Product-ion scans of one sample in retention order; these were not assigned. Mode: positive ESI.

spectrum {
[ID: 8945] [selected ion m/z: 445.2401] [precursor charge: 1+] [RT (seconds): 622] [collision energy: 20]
       m/z  Rel. Int.
---------------------
  345.2063        100
   57.0694         98
  149.0959         85
  445.2375         81
  237.1476         78
  123.1165         76
   55.0540         74
  173.1308         74
   69.0702         72
   97.0624         68
}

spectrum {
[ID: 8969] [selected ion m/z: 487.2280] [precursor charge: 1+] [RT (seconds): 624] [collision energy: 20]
       m/z  Rel. Int.
---------------------
  487.2249        100
  217.0321         64
  311.1956         56
  199.0214         51
  311.2176         48
  257.2247         43
  310.2068         39
   55.0542         32
  130.0751         29
   45.0332         26
}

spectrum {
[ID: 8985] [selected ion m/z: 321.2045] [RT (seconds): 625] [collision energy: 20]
       m/z  Rel. Int.
---------------------
  165.0895        100
  166.0926         26
  137.0962         20
  196.1320         18
   43.0172         17
   55.0541         16
  163.1471         15
  121.1017         10
   61.0113          8
   41.0381          8
}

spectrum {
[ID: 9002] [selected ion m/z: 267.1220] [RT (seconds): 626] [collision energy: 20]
       m/z  Rel. Int.
---------------------
  165.0531        100
   45.0338         64
  207.0997         49
  208.1019         46
  211.0569         45
   53.0022         38
  148.0479         36
   69.0693         31
  146.0961         30
  147.0428         30
}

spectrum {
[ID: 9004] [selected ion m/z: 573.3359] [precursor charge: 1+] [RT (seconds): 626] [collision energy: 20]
       m/z  Rel. Int.
---------------------
  257.2253        100
  258.2288         14
  161.1308         11
  283.2391          8
  141.0166          7
  275.2348          6
  159.0289          5
  175.1467          5
  301.2497          5
  302.2535          5
}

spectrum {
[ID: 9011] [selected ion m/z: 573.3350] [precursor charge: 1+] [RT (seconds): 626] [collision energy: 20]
       m/z  Rel. Int.
---------------------
  257.2254        100
  258.2277         23
  283.2414         10
  434.2593          9
  147.1148          8
  189.1638          6
  159.0264          6
  479.2898          6
  141.0169          5
  301.2507          5
}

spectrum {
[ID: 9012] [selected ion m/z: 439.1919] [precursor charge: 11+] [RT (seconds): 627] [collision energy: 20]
       m/z  Rel. Int.
---------------------
  263.1599        100
  265.1736         58
   45.0327         38
  217.0317         36
  165.0904         24
  439.1909         24
  341.2899         23
   87.0443         22
  338.1009         20
  180.1008         20
}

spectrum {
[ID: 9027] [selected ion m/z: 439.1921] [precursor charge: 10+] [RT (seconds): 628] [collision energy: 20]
       m/z  Rel. Int.
---------------------
  263.1616        100
  245.1483         76
  265.1758         41
   59.0498         33
  163.0782         32
   62.2005         29
   45.0325         28
  120.0773         26
  439.1951         25
  177.1112         24
}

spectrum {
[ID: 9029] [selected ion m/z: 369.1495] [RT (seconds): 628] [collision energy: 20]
       m/z  Rel. Int.
---------------------
  165.0907        100
  126.0238         95
  143.0478         89
  135.1180         80
   45.0333         75
  284.2422         73
   57.0699         72
  306.2041         67
  283.0053         64
   61.0382         63
}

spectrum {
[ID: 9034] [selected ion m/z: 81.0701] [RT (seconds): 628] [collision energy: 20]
       m/z  Rel. Int.
---------------------
   41.0381        100
   79.0552         57
   53.0383         22
   66.6943         12
}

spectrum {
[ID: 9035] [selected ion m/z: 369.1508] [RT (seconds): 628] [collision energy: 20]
       m/z  Rel. Int.
---------------------
   43.0538        100
   45.0338         89
   41.0391         63
   89.0612         49
  147.1145         48
  107.0823         47
   77.0365         44
  247.1305         43
   55.9337         41
  191.0818         39
}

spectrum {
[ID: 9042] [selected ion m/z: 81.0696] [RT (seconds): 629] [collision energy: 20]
       m/z  Rel. Int.
---------------------
   81.0674        100
}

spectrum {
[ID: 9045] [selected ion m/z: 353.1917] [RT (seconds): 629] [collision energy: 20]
       m/z  Rel. Int.
---------------------
  353.1914        100
  264.2696         41
  184.0720         30
  199.1006         27
  221.1328         26
   70.0744         25
   43.0549         22
   83.0839         21
   68.9960         21
  180.0753         21
}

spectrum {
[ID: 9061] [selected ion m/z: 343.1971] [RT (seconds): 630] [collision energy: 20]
       m/z  Rel. Int.
---------------------
  343.1989        100
   55.0542         83
  121.0989         40
  123.0590         38
  183.1141         38
  155.0851         37
  121.0624         36
   53.0379         34
  103.0547         34
  141.0675         34
}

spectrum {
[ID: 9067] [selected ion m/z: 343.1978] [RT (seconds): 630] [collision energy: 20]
       m/z  Rel. Int.
---------------------
  343.1961        100
   57.0692         78
  184.0707         74
  119.0891         46
  264.2667         41
   58.0791         41
   43.0550         31
  152.0448         31
  125.0005         31
  325.1122         31
}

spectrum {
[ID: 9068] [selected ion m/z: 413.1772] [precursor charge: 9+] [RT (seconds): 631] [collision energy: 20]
       m/z  Rel. Int.
---------------------
  239.1619        100
   43.0167         88
  147.1142         68
  162.9650         60
  115.0514         56
  237.1741         53
   43.0537         51
   57.0324         47
  191.1441         47
  227.1383         47
}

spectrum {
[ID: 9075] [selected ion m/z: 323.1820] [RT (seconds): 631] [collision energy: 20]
       m/z  Rel. Int.
---------------------
  323.1807        100
   44.0494         63
   67.0544         42
   41.0391         41
  153.1027         41
  196.1330         41
  179.1416         40
  257.2276         40
  291.0956         39
  194.0372         37
}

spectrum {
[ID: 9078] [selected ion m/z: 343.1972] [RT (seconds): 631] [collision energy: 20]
       m/z  Rel. Int.
---------------------
  343.1976        100
  121.1019         51
   55.0175         42
   43.0184         38
   44.0494         38
   57.0697         34
  184.0717         32
  237.1109         31
  127.0756         28
  184.0855         28
}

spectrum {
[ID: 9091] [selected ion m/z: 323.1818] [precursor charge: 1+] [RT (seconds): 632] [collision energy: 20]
       m/z  Rel. Int.
---------------------
  323.1827        100
  147.0741         24
  149.0947         21
  265.1405         20
   62.0596         19
  178.0623         19
  193.0658         19
  246.1580         18
  179.1103         18
   76.0401         17
}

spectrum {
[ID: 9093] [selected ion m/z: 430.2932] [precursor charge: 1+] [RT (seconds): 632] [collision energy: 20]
       m/z  Rel. Int.
---------------------
  412.2857        100
  315.2086         73
  107.9378         70
   61.0409         63
  184.1283         63
  185.1318         57
  212.1296         57
  187.1131         56
   81.0305         55
  310.1994         55
}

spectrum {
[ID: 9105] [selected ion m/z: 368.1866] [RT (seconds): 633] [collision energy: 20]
       m/z  Rel. Int.
---------------------
   43.0173        100
   60.0804         88
  160.0573         65
   85.0272         61
   83.0853         52
  308.1640         45
   44.0480         38
  149.5260         38
  183.1015         36
  130.0764         31
}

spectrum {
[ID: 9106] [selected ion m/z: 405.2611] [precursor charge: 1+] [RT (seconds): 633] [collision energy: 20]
       m/z  Rel. Int.
---------------------
  369.2432        100
   41.0379         98
  124.9983         96
  405.2582         96
  177.1261         80
   69.0697         72
  107.0855         63
   98.0308         62
   61.0384         61
  253.1575         60
}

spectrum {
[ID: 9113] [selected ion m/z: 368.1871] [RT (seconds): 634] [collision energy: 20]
       m/z  Rel. Int.
---------------------
  199.0190        100
   41.0389         89
   67.0537         83
  309.1683         78
  135.0274         76
   57.0698         65
   42.0338         64
   60.0804         64
  164.0422         61
  308.1648         61
}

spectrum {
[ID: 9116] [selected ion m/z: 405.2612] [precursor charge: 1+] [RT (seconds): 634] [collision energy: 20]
       m/z  Rel. Int.
---------------------
  405.2571        100
  370.2405         84
  157.1014         81
  369.2399         74
  253.1592         60
  171.1153         52
  351.2265         48
  163.1136         47
  307.1678         44
  166.0754         42
}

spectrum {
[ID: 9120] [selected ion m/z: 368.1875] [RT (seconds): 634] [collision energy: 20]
       m/z  Rel. Int.
---------------------
   60.0803        100
   85.0280         93
   41.0381         63
   43.0538         50
  368.1867         43
   44.0494         42
  199.0208         42
   69.0703         39
   98.0590         33
   59.9891         28
}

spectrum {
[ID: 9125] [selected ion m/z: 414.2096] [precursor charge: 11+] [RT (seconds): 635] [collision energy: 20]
       m/z  Rel. Int.
---------------------
  238.1794        100
  239.1808         18
   53.0384         11
   57.0697          7
  416.2022          5
  122.0571          4
  219.1391          4
   89.0613          3
   67.0538          3
   46.0364          3
}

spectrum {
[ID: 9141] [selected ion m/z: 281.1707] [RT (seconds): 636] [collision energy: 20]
       m/z  Rel. Int.
---------------------
   45.0330        100
   41.0403         74
  281.1675         65
   55.0535         59
  167.0979         50
  121.0743         49
   67.0543         46
  149.1419         43
  177.0532         43
  102.0347         42
}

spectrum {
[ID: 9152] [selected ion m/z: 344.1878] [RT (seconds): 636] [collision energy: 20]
       m/z  Rel. Int.
---------------------
  163.1486        100
   57.0705         58
   69.0702         58
   58.0730         52
  184.0755         47
   55.0538         44
  149.0900         42
  284.0757         38
   41.0412         35
   42.0334         34
}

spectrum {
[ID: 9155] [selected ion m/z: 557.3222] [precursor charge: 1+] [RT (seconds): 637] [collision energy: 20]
       m/z  Rel. Int.
---------------------
  557.3226        100
   83.0848          7
   42.0418          6
   44.0494          5
  335.2216          5
   60.0819          4
   85.0288          4
  144.1004          4
   81.0694          4
   43.0535          4
}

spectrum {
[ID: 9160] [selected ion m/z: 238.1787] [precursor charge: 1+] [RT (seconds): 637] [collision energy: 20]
       m/z  Rel. Int.
---------------------
  238.1771        100
   45.0378         54
   57.0699         45
  146.0964         36
  113.0623         36
  122.0626         28
  131.0737         26
   57.0331         26
  139.0621         26
   92.0511         25
}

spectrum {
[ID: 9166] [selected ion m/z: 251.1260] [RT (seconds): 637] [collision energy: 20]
       m/z  Rel. Int.
---------------------
  209.1162        100
   57.0694         25
   43.0173         24
   41.0384         16
  210.1181          8
   69.0706          7
  139.0396          7
   65.0365          7
   71.0832          6
  197.1336          6
}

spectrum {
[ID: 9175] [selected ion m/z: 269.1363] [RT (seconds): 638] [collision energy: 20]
       m/z  Rel. Int.
---------------------
  209.1161        100
  210.1212         14
   41.0377         10
  139.0392          8
   43.0171          8
  153.0518          8
   53.0389          8
  135.0438          7
   65.0387          6
  121.2614          6
}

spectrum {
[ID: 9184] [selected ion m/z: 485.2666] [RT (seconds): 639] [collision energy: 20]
       m/z  Rel. Int.
---------------------
  162.1113        100
   60.0810         27
  309.2012         20
   45.0334         20
  426.1895         16
  485.2677         16
  311.2161         14
  427.1911         14
   57.0701         13
  163.1135         10
}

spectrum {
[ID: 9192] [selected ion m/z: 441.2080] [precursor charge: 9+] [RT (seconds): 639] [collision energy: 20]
       m/z  Rel. Int.
---------------------
  265.1762        100
   57.0697         66
  441.2086         35
  266.1792         26
  142.0776         25
  247.1689         25
   56.0489         23
  217.0321         23
   71.0487         20
  119.0853         20
}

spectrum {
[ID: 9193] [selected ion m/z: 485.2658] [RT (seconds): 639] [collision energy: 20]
       m/z  Rel. Int.
---------------------
  162.1115        100
  309.2038         17
  311.2171         12
  485.2632         12
  255.2077         10
  273.2223          9
  215.1783          8
  309.2461          7
  426.1732          7
   60.0795          6
}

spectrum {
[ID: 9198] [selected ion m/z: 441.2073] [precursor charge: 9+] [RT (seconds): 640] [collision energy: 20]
       m/z  Rel. Int.
---------------------
  265.1762        100
   45.0337         34
  441.2131         30
   43.0541         26
  271.2040         19
  119.0833         18
  443.1658         18
  238.9559         17
  247.1645         17
   44.0507         15
}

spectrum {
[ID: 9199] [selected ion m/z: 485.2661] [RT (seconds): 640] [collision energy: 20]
       m/z  Rel. Int.
---------------------
  162.1117        100
   45.0336         28
  273.2214         15
   57.0339         14
  311.2165         14
  309.1483         12
  255.2096         12
  427.1906         12
   98.9935         11
  309.2028         11
}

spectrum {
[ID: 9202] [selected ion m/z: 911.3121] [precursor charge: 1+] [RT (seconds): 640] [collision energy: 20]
       m/z  Rel. Int.
---------------------
  291.1184        100
  467.1499         98
  292.1219         23
  468.1560         20
  840.2861         10
  466.1995          7
  138.0528          5
  297.1879          5
  887.5640          5
  169.0967          5
}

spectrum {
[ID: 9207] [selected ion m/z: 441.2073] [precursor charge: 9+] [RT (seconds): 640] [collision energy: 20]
       m/z  Rel. Int.
---------------------
  265.1770        100
   45.0334         41
   41.0383         23
  315.1794         17
   55.0542         17
  380.2423         17
  199.0191         16
   43.0545         13
  247.1634         13
  233.1608         12
}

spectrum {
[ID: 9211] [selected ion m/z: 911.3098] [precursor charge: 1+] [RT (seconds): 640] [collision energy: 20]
       m/z  Rel. Int.
---------------------
  467.1499        100
  291.1189         82
  468.1536         41
  292.1231         17
  803.3909          8
  363.1233          8
  481.2422          7
  251.1992          7
  275.2442          6
  569.2361          6
}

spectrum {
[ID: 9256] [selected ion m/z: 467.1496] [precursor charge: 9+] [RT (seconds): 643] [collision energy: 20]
       m/z  Rel. Int.
---------------------
  291.1188        100
  255.2094         69
  273.2199         33
  467.1506         22
  274.2230         15
  215.1781         15
  145.0989         10
  256.2126         10
  292.1219          9
  133.1006          9
}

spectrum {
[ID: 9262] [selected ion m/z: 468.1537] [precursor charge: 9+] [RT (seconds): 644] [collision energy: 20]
       m/z  Rel. Int.
---------------------
  291.1184        100
  255.2092         82
  273.2201         37
  292.1224         25
  256.2131         18
  215.1790         13
  199.1474         11
  159.1148         10
  173.1309         10
  274.2214          9
}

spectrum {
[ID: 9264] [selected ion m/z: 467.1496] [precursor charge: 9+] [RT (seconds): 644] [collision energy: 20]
       m/z  Rel. Int.
---------------------
  291.1187        100
  255.2088         69
  273.2198         41
  215.1785         18
  467.1507         15
  199.1475         13
  292.1231         13
  256.2130         13
  291.2316         12
  159.1158         11
}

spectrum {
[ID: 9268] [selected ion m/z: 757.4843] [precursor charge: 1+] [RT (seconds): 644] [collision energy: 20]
       m/z  Rel. Int.
---------------------
  255.2094        100
  184.0722         61
  273.2202         51
  291.2305         42
  431.2411         26
  581.4544         21
  274.2224         16
  256.2130         15
  215.1789         13
  199.1468         13
}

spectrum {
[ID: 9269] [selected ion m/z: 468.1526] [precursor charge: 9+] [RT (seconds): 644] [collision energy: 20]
       m/z  Rel. Int.
---------------------
  291.1192        100
  255.2095         83
  273.2194         35
  292.1224         30
  274.2227         14
  215.1790         12
  256.2126         11
  145.1008         11
  199.1471          9
  159.1171          8
}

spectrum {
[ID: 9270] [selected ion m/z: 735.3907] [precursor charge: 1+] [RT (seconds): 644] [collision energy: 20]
       m/z  Rel. Int.
---------------------
  251.1261        100
  209.1163         66
  269.1375         18
  210.1192         16
  252.1304         15
  255.2092          6
  270.1420          4
  153.0533          3
  431.2355          3
  253.1343          3
}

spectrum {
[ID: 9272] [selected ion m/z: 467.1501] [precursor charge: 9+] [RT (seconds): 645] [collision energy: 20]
       m/z  Rel. Int.
---------------------
  291.1188        100
  255.2102         79
  273.2205         54
  292.1239         19
  467.1514         16
  215.1785         14
  133.1003         12
  256.2138         12
  274.2236         12
  291.2311          9
}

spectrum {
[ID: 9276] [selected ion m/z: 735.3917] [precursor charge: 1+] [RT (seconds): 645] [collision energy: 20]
       m/z  Rel. Int.
---------------------
  209.1164        100
  251.1266         99
  269.1373         24
  252.1305         16
  210.1201         15
  255.2080          7
  431.2393          4
  270.1426          4
  291.2299          3
  177.1257          2
}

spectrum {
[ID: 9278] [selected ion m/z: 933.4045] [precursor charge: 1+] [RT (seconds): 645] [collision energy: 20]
       m/z  Rel. Int.
---------------------
  467.1502        100
  291.1192         73
  468.1547         20
  292.1226         12
  273.2195         10
  255.2088          6
  449.2497          5
  467.2619          5
  469.1532          4
  291.2316          4
}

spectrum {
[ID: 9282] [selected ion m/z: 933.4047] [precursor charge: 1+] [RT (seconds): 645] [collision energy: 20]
       m/z  Rel. Int.
---------------------
  467.1493        100
  291.1187         72
  468.1539         21
  292.1223          9
  273.2186          4
  431.2392          4
  255.2093          4
  291.2321          4
  469.1539          3
  274.2234          3
}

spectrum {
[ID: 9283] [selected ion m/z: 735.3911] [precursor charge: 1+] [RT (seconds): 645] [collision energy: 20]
       m/z  Rel. Int.
---------------------
  251.1261        100
  209.1160         80
  269.1372         26
  210.1199         17
  252.1298         14
  253.1326          5
  184.0738          4
  431.2397          4
  255.2100          4
  153.0528          3
}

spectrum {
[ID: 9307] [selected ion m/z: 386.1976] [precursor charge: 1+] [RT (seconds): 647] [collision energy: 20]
       m/z  Rel. Int.
---------------------
   44.0495        100
  308.1637         78
  105.0701         78
  142.0494         72
   43.0176         69
   55.0531         59
   91.0525         55
  126.0179         52
  262.1627         49
  161.0624         45
}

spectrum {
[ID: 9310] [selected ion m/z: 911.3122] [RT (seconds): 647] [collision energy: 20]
       m/z  Rel. Int.
---------------------
  467.1498        100
  291.1187         76
  468.1520         19
  292.1228         17
  469.1574          8
  251.1286          6
  468.1735          5
   79.4357          4
  410.3203          4
  210.1203          4
}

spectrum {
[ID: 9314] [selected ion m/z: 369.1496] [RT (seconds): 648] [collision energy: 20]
       m/z  Rel. Int.
---------------------
   57.0693        100
   44.0486         37
   79.0538         35
  131.0466         35
   55.0180         31
   67.0544         30
   61.0395         29
  193.1094         28
   71.0864         28
  227.1290         28
}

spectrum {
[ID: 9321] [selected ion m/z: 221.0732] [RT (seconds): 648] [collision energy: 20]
       m/z  Rel. Int.
---------------------
  221.0726        100
  121.1059         28
  136.0226         27
   67.0553         26
   55.0172         24
  151.0400         20
   53.0394         19
   42.0338         17
  120.0873         17
   57.0699         16
}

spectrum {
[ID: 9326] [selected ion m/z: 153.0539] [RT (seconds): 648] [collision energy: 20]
       m/z  Rel. Int.
---------------------
   43.0176        100
   65.0374         44
   67.0540         31
   53.0380         29
   85.2961          6
  116.6724          6
}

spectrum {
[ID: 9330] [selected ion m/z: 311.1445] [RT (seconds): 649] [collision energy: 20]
       m/z  Rel. Int.
---------------------
  209.1176        100
  311.1448         46
  183.1043         35
   54.9983         33
   57.0700         33
  214.1242         32
  147.0744         31
   84.9598         30
  135.0425         30
   84.0915         29
}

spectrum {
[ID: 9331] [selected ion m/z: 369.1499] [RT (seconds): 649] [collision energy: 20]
       m/z  Rel. Int.
---------------------
   67.0539        100
   45.0330         95
  199.0186         76
  284.6872         70
   41.0392         70
   87.0233         59
  125.0939         50
   60.0795         50
  334.1727         48
  317.2035         44
}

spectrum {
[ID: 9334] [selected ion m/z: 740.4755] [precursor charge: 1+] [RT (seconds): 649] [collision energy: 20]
       m/z  Rel. Int.
---------------------
  431.2410        100
  255.2094         81
  432.2420         26
  273.2176         26
  256.2116         21
  274.2246         13
  449.2509         12
  145.1014         12
  433.2453         11
  375.2044          8
}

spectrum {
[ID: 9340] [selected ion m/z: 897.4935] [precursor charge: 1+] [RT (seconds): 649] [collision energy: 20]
       m/z  Rel. Int.
---------------------
  431.2407        100
  255.2081         43
  432.2466         34
  256.2131         20
  449.2479         14
  273.2208         12
  762.6456          7
  790.9392          7
  756.5078          7
  897.4971          7
}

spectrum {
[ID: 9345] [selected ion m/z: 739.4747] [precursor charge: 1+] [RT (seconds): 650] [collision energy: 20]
       m/z  Rel. Int.
---------------------
  431.2408        100
  255.2093         64
  432.2440         22
  273.2196         21
  256.2139         17
  433.2436          8
  173.1315          6
  119.0835          4
  161.1322          4
  274.2250          4
}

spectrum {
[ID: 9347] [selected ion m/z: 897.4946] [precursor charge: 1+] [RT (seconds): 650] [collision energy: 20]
       m/z  Rel. Int.
---------------------
  431.2407        100
  255.2101         60
  432.2442         37
  273.2197         31
  256.2138         21
  449.2521         10
  147.1147          9
  739.4714          8
  897.4904          6
  450.2482          5
}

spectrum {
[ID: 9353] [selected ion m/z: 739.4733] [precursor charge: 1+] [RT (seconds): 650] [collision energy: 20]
       m/z  Rel. Int.
---------------------
  431.2411        100
  255.2087         85
  273.2195         38
  432.2429         36
  256.2138         24
  449.2502         17
  145.0998          9
  173.1308          9
  159.1153          7
  433.2451          7
}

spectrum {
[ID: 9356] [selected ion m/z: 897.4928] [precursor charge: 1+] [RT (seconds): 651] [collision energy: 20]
       m/z  Rel. Int.
---------------------
  431.2405        100
  255.2098         64
  273.2208         18
  256.2126         14
  432.2421         13
  897.4963          9
  449.2534          6
  721.4616          4
  433.2466          4
  274.2244          3
}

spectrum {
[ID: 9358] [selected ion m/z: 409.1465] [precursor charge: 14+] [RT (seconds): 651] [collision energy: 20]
       m/z  Rel. Int.
---------------------
  209.1156        100
   81.0701         82
  155.1444         54
  367.1409         52
   55.0531         49
  215.1618         43
   41.0403         40
  159.0617         40
  153.0517         38
  219.1378         37
}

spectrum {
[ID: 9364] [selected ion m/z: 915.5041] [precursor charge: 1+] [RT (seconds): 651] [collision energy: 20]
       m/z  Rel. Int.
---------------------
  431.2406        100
  255.2101         48
  273.2202         23
  432.2450         21
  739.4711         16
  256.2132         12
  291.2323         11
  449.2506          8
  625.2868          7
  740.4804          6
}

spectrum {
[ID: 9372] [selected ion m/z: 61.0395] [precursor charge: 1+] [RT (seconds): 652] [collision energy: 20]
       m/z  Rel. Int.
---------------------
   52.7636        100
}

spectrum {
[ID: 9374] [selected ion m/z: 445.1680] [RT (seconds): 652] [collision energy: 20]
       m/z  Rel. Int.
---------------------
  209.1161        100
  251.1266         69
  210.1181         18
  153.0541         13
  252.1289         11
  139.0395          7
  140.0392          5
  136.0460          4
  209.1570          3
   95.0860          3
}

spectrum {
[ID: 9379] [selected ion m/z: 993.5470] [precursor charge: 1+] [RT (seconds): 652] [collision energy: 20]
       m/z  Rel. Int.
---------------------
  527.2935        100
  291.2296         29
  273.2205         28
   61.0395         28
  528.2954         23
  274.2216         18
  431.2436         16
  255.2072          9
  256.2141          8
  804.5765          7
}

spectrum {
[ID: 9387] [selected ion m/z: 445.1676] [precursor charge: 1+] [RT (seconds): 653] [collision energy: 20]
       m/z  Rel. Int.
---------------------
  209.1170        100
  251.1264         71
  210.1194         14
  153.0541         12
  252.1270          9
  269.1376          8
  135.0441          7
  223.1324          6
  139.0406          3
  151.1078          3
}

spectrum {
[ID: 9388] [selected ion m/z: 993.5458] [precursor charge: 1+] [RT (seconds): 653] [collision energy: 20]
       m/z  Rel. Int.
---------------------
  527.2940        100
  273.2206         47
   61.0396         45
  528.2953         38
  255.2096         18
  431.2338         12
  274.2246         11
  141.0171          8
  120.0803          8
  177.0388          8
}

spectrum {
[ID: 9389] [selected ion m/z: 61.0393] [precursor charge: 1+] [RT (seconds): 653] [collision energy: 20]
       m/z  Rel. Int.
---------------------
   51.0235        100
}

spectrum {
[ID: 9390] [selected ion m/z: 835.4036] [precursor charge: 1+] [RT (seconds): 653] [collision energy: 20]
       m/z  Rel. Int.
---------------------
  369.1502        100
  199.0201         27
  370.1537         24
  193.1172         21
  747.7662         14
  313.2110         11
  371.1586         10
  422.2465          8
  489.2458          8
  367.7776          8
}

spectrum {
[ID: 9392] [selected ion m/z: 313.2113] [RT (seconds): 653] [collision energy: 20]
       m/z  Rel. Int.
---------------------
  130.0486        100
   41.0376         49
  109.1001         44
   43.0555         43
   55.0532         42
  296.1805         39
   56.0487         35
  214.1613         31
  123.1166         30
  196.0516         30
}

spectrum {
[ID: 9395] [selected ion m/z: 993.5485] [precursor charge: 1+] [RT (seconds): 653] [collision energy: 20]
       m/z  Rel. Int.
---------------------
  527.2925        100
   61.0391         40
  273.2200         35
  255.2098         26
  528.2980         23
  291.2291         15
  141.0172         14
  274.2291         12
  256.2146         10
  292.2336          7
}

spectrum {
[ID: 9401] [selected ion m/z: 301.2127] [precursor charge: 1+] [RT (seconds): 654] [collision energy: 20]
       m/z  Rel. Int.
---------------------
  130.0491        100
   41.0380         97
  115.0538         96
   69.0697         95
  301.2157         85
   42.0336         82
  201.0529         81
  141.0695         80
   53.0382         75
  121.0281         69
}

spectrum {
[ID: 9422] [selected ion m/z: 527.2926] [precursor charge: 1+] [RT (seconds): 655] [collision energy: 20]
       m/z  Rel. Int.
---------------------
   61.0393        100
  273.2186         45
  255.2093         24
  291.2325         12
  292.2338         11
  256.2121          8
  177.0364          7
  145.1008          7
   67.0594          6
  274.2204          6
}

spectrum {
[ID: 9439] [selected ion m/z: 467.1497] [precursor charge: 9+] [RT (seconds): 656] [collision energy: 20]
       m/z  Rel. Int.
---------------------
  467.1479        100
  255.2086         81
  291.1189         78
  273.2202         64
  135.1157         34
  145.1007         31
  133.1019         26
  215.1789         20
  274.2247         19
  387.1417         17
}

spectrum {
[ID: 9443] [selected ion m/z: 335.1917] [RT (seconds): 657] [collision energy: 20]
       m/z  Rel. Int.
---------------------
  335.1940        100
   81.0698         59
   57.0332         50
  179.1059         43
  139.9909         42
  271.1680         39
   43.0174         38
   77.0405         38
  178.9635         38
  167.0902         36
}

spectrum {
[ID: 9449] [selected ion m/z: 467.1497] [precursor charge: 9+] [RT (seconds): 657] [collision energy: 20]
       m/z  Rel. Int.
---------------------
  273.2203        100
  467.1488         73
  255.2097         63
  159.1153         41
  291.1170         35
  147.1150         33
  145.1006         26
  135.1166         26
  133.1004         23
  121.0979         22
}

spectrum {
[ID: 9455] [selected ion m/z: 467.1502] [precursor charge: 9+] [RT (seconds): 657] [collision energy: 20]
       m/z  Rel. Int.
---------------------
  273.2212        100
  467.1508         87
  147.1162         65
  255.2096         63
  135.1159         29
  256.2113         29
  274.2195         27
  199.1463         26
  215.1775         21
  449.1412         20
}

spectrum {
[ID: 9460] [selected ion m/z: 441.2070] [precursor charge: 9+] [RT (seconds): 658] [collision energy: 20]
       m/z  Rel. Int.
---------------------
   45.0335        100
  265.1772        100
  247.1661         72
   44.0506         53
   43.0174         47
  267.1906         44
   61.0398         43
   89.0582         43
  121.0638         41
  137.0584         41
}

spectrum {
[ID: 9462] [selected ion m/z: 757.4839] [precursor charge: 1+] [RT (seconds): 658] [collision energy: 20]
       m/z  Rel. Int.
---------------------
  184.0724        100
  273.2196         54
  255.2092         52
  291.2301         28
  431.2423         25
  141.0175         19
  256.2128         12
  274.2236         12
  449.2501         11
  432.2455         11
}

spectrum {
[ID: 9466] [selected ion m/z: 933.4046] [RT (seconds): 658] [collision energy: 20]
       m/z  Rel. Int.
---------------------
  467.1508        100
  468.1526         30
  449.1397         23
  273.2206         23
  431.2435         21
  255.2087         15
  291.1182         13
  469.1551         13
  432.2430         12
  387.1358         11
}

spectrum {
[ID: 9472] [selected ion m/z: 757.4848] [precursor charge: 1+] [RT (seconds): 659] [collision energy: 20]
       m/z  Rel. Int.
---------------------
  184.0722        100
  273.2211         82
  255.2092         58
  431.2405         45
  291.2307         30
  256.2115         18
  449.2503         14
  274.2219         13
  185.0741         12
  141.0167         12
}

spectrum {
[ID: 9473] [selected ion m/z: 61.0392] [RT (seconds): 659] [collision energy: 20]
       m/z  Rel. Int.
---------------------
   61.4532        100
}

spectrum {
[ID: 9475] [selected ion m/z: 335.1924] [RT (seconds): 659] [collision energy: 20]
       m/z  Rel. Int.
---------------------
   55.0183        100
  299.2325         97
   43.0174         93
  137.0593         89
  111.0045         76
  118.0774         71
  161.1301         71
  274.9891         70
  211.1490         66
  144.0776         64
}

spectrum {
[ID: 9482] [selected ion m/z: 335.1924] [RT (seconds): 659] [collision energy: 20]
       m/z  Rel. Int.
---------------------
  335.1940        100
  107.0847         55
   43.0185         42
  151.0424         33
  259.2036         32
  152.0307         29
  197.1340         27
  125.0005         27
  229.1028         27
  231.8192         25
}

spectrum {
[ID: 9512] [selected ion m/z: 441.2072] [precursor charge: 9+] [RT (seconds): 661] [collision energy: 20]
       m/z  Rel. Int.
---------------------
   45.0338        100
  247.1679         67
   57.0700         67
  267.1904         57
  412.3002         50
  186.1323         43
  441.2063         40
  133.0854         35
   67.0530         35
  228.2027         33
}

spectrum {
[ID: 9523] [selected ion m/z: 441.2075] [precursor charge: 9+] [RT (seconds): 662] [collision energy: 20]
       m/z  Rel. Int.
---------------------
   71.0857        100
  265.1773         99
  441.2047         79
   73.0274         74
   45.0331         70
   55.0531         61
   89.0599         61
  146.1073         53
  191.1683         53
  291.2296         51
}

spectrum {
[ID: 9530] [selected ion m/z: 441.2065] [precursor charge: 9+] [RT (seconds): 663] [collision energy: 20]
       m/z  Rel. Int.
---------------------
  265.1757        100
   69.0336         90
  237.1840         71
  443.2531         69
  252.0267         64
  319.1910         64
  263.9893         62
   57.0686         61
  221.1873         61
  350.0894         61
}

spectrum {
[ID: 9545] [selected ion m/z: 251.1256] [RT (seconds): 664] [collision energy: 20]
       m/z  Rel. Int.
---------------------
   57.0700        100
  209.1158         76
   45.0342         72
   61.0393         70
   55.0564         65
   83.0856         60
   41.0389         53
   59.0494         52
   69.0692         40
  175.1450         29
}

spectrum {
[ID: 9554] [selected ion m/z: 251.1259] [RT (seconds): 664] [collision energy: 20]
       m/z  Rel. Int.
---------------------
   53.0379        100
  153.0521         98
  139.0456         91
  128.0622         78
   55.0578         69
  192.1015         67
  164.0624         65
  137.0677         56
   41.0377         44
   43.0167         28
}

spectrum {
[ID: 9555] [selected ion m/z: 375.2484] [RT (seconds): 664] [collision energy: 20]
       m/z  Rel. Int.
---------------------
  375.2483        100
   41.0378         17
  247.1280         16
  153.1167         14
  219.0817         13
   53.0381         13
  339.1905         11
  147.1121         11
  357.1620         11
  162.1131         10
}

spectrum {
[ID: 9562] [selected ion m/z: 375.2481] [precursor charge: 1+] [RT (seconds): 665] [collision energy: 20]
       m/z  Rel. Int.
---------------------
  375.2468        100
  155.0803         38
  105.0683         35
  221.1139         29
  121.0657         26
  107.0842         19
  275.1261         18
  187.1065         16
  310.2584         15
  347.2303         15
}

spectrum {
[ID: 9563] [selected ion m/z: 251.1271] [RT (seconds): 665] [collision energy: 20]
       m/z  Rel. Int.
---------------------
  209.1175        100
   71.0846         69
  187.1461         40
   55.0179         34
   55.0553         34
  138.0799         34
  153.0505         32
  205.1380         26
   67.0622         24
   79.0555         24
}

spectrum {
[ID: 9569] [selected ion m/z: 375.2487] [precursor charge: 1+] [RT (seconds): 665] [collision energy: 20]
       m/z  Rel. Int.
---------------------
  375.2480        100
   43.0168         16
  203.1373         12
  151.0716         11
  261.1092         11
  218.9905         10
  211.0944         10
  148.9248          9
  123.0449          9
  256.0954          8
}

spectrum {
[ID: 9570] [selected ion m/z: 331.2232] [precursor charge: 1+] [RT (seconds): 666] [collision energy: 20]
       m/z  Rel. Int.
---------------------
   83.0836        100
  314.2262         78
  172.9736         73
   57.0690         72
   57.0346         70
   74.0056         68
  147.9842         68
  144.0739         62
  232.9934         58
  271.0924         58
}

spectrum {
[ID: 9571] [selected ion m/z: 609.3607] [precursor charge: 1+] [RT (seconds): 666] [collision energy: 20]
       m/z  Rel. Int.
---------------------
  415.3197        100
  434.3402         73
  609.3525         70
  397.3095         67
  433.3376         66
  271.2044         57
  255.2116         55
  265.1636         46
  149.0957         42
  370.1359         34
}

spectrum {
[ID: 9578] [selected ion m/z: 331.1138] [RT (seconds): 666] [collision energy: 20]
       m/z  Rel. Int.
---------------------
   67.0536        100
   44.0496         94
   41.0381         58
  239.2330         56
  270.1472         55
  164.0742         52
  131.0480         50
   85.1013         48
  102.9466         48
  215.1805         46
}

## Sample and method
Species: Homo sapiens
Mass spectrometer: Bruker TIMS tof MS
Extract: FASP residue (concentrate)
Material: urine
This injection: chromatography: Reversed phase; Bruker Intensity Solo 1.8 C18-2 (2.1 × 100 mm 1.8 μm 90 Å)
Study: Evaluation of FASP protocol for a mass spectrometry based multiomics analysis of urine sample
